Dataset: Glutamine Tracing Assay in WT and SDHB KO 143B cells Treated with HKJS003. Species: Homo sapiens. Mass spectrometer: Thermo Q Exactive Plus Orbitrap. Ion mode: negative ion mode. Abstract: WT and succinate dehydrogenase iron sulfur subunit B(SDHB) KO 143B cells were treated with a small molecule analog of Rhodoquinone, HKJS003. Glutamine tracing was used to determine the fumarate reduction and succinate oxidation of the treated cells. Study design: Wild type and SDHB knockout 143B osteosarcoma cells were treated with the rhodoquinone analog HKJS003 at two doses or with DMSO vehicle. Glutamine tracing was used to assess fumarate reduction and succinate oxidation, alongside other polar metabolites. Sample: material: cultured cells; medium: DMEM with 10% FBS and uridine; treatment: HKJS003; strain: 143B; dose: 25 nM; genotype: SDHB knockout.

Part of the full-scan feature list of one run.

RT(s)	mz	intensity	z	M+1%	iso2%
591	136.051	4.5e5	-	-	-
593	106.040	5.7e6	-	-	-
596	508.980	7.5e5	-	-	-
597	505.989	3.7e6	1	17	15
597	184.001	4.5e5	-	-	-
599	565.048	1.6e7	1	19	5
600	157.122	2.0e6	-	-	-
601	402.995	1.4e6	1	10	3
601	136.051	6.9e5	-	-	-
603	78.958	3.5e6	-	-	-
604	189.051	4.8e5	-	-	-
606	78.958	3.3e6	-	-	-
606	134.048	1.1e6	-	-	-
609	274.873	5.4e5	-	-	-
611	134.048	1.0e6	-	-	-
613	358.948	8.3e5	1	16	2
613	519.053	3.9e5	-	-	-
614	259.023	6.4e6	1	6	2
614	157.122	2.3e6	-	-	-
614	357.000	7.2e5	1	8	-
616	303.084	1.3e6	1	12	2
616	285.073	3.9e5	1	15	-
617	106.040	8.0e6	-	-	-
617	136.051	7.2e5	-	-	-
620	184.985	8.6e5	-	-	-
626	136.051	6.5e5	-	-	-
626	174.946	4.2e5	-	-	-
626	289.068	4.0e5	1	12	-
632	157.123	2.1e6	-	-	-
633	195.905	5.7e5	-	-	-
636	272.884	5.3e5	-	-	-
638	116.927	4.4e6	-	-	-
638	194.905	3.6e6	-	-	-
641	96.959	1.0e6	-	-	-
647	611.146	7.6e5	-	-	-
648	622.176	8.5e5	1	51	16
648	261.073	3.9e5	-	-	-
649	617.160	1.5e6	1	43	12
649	616.163	1.4e6	-	-	-
649	612.145	5.2e5	-	-	-
650	621.180	6.2e5	-	-	-
651	96.959	4.6e6	-	-	-
651	247.057	8.8e5	1	10	-
652	136.051	5.8e5	-	-	-
652	275.018	4.3e5	1	9	-
654	157.122	2.3e6	-	-	-
655	194.927	4.5e5	-	-	-
657	482.962	2.1e6	1	11	3
658	96.968	2.4e6	-	-	-
658	111.008	1.3e6	-	-	-
658	80.964	6.3e5	-	-	-
658	85.028	4.7e5	-	-	-
661	173.008	1.6e6	1	16	27
661	133.032	1.2e6	-	-	-
661	88.038	5.2e5	-	-	-
661	113.014	3.7e5	-	-	-
662	191.019	1.3e7	1	14	26
662	195.032	1.3e7	1	24	1
662	194.029	3.7e6	-	-	-
662	177.022	1.6e6	-	-	-
662	111.008	1.4e6	-	-	-
662	115.021	1.0e6	-	-	-
662	129.018	9.4e5	-	-	-
662	114.018	8.6e5	-	-	-
662	178.025	5.6e5	-	-	-
662	85.028	5.4e5	-	-	-
662	176.018	5.3e5	-	-	-
667	91.029	1.2e6	1	5	-
668	106.040	9.8e6	1	6	2
668	107.035	5.0e6	1	5	-
668	132.056	2.2e6	1	7	2
668	145.051	1.9e6	1	8	4
668	131.035	1.5e6	1	7	24
668	122.035	1.2e6	-	-	-
668	148.051	1.1e6	1	9	-
668	136.051	9.2e5	1	6	-
668	134.035	9.1e5	-	-	-
668	92.024	8.8e5	-	-	-
668	118.040	8.7e5	-	-	-
668	120.056	8.7e5	-	-	-
668	157.051	8.7e5	1	8	-
668	163.062	8.7e5	1	7	-
668	171.067	8.2e5	1	10	-
668	130.040	7.9e5	-	-	-
668	121.051	7.5e5	-	-	-
668	82.029	7.0e5	-	-	-
668	159.067	6.9e5	-	-	-
668	175.062	6.0e5	-	-	-
668	90.008	5.6e5	-	-	-
668	186.078	5.6e5	-	-	-
668	150.066	5.6e5	-	-	-
668	108.019	5.0e5	-	-	-
668	162.066	5.0e5	-	-	-
668	147.067	4.9e5	-	-	-
668	124.051	4.9e5	-	-	-
668	93.008	4.5e5	-	-	-
668	172.062	4.5e5	-	-	-
668	149.046	4.3e5	-	-	-
668	189.078	4.3e5	-	-	-
668	110.035	4.0e5	-	-	-
668	198.078	3.8e5	-	-	-
668	173.046	3.8e5	-	-	-
668	144.056	3.7e5	-	-	-
668	146.035	3.6e5	-	-	-
671	338.989	3.0e6	-	-	-
673	129.091	5.7e5	-	-	-
683	106.040	7.4e6	-	-	-
683	136.051	7.4e5	-	-	-
687	157.122	2.3e6	-	-	-
690	106.040	7.7e6	-	-	-
696	375.038	3.6e5	-	-	-
702	370.021	4.1e5	-	-	-
707	157.122	2.3e6	-	-	-
712	579.028	7.2e5	1	18	5
713	106.040	6.5e6	-	-	-
716	131.035	1.2e6	-	-	-
716	136.051	8.0e5	-	-	-
716	107.043	4.9e5	-	-	-
716	160.051	4.1e5	-	-	-
716	149.046	4.0e5	-	-	-
716	93.008	3.9e5	-	-	-
716	144.056	3.7e5	-	-	-
716	173.046	3.7e5	-	-	-
718	134.894	1.4e6	-	-	-
718	136.891	4.2e5	-	-	-
725	272.884	7.8e5	-	-	-
729	106.040	7.6e6	-	-	-
731	136.051	7.7e5	1	6	-
742	157.123	2.5e6	-	-	-
745	145.097	1.8e6	1	8	-
750	325.080	5.2e5	-	-	-
750	342.045	4.2e5	1	12	2
751	320.063	5.5e6	1	12	2
751	302.052	2.4e6	1	11	3
751	240.051	5.1e5	1	16	-
751	419.988	3.7e5	1	21	5
755	136.051	6.0e5	-	-	-
764	153.066	8.0e5	1	8	-
770	157.122	2.5e6	-	-	-
777	173.104	1.6e6	1	7	-
780	116.927	6.2e6	-	-	-
781	106.040	6.5e6	-	-	-
781	136.051	6.9e5	-	-	-
791	136.051	4.6e5	-	-	-
796	136.051	6.4e5	-	-	-
828	106.040	5.5e6	-	-	-
833	136.051	7.3e5	-	-	-
839	157.123	2.5e6	-	-	-
842	136.051	5.6e5	-	-	-
846	136.051	8.3e5	-	-	-
849	106.040	8.0e6	-	-	-
861	157.123	2.5e6	-	-	-
861	91.029	9.9e5	-	-	-
865	136.051	8.2e5	-	-	-
874	157.122	2.6e6	-	-	-
874	136.051	6.1e5	-	-	-
884	106.040	6.0e6	-	-	-
884	136.051	6.1e5	1	7	-
891	136.051	1.1e6	-	-	-
900	136.051	5.8e5	-	-	-
906	116.927	5.6e6	-	-	-
909	136.051	5.2e5	1	8	-
916	115.075	5.9e5	-	-	-
926	136.051	7.2e5	-	-	-
931	136.051	6.1e5	-	-	-
936	157.123	2.7e6	-	-	-
938	96.968	6.4e5	-	-	-
944	157.123	2.6e6	-	-	-
947	106.040	6.8e6	-	-	-
949	115.075	6.1e5	-	-	-
964	136.051	6.5e5	-	-	-
974	136.051	1.1e6	-	-	-
976	157.123	2.8e6	-	-	-
987	136.051	1.2e6	-	-	-
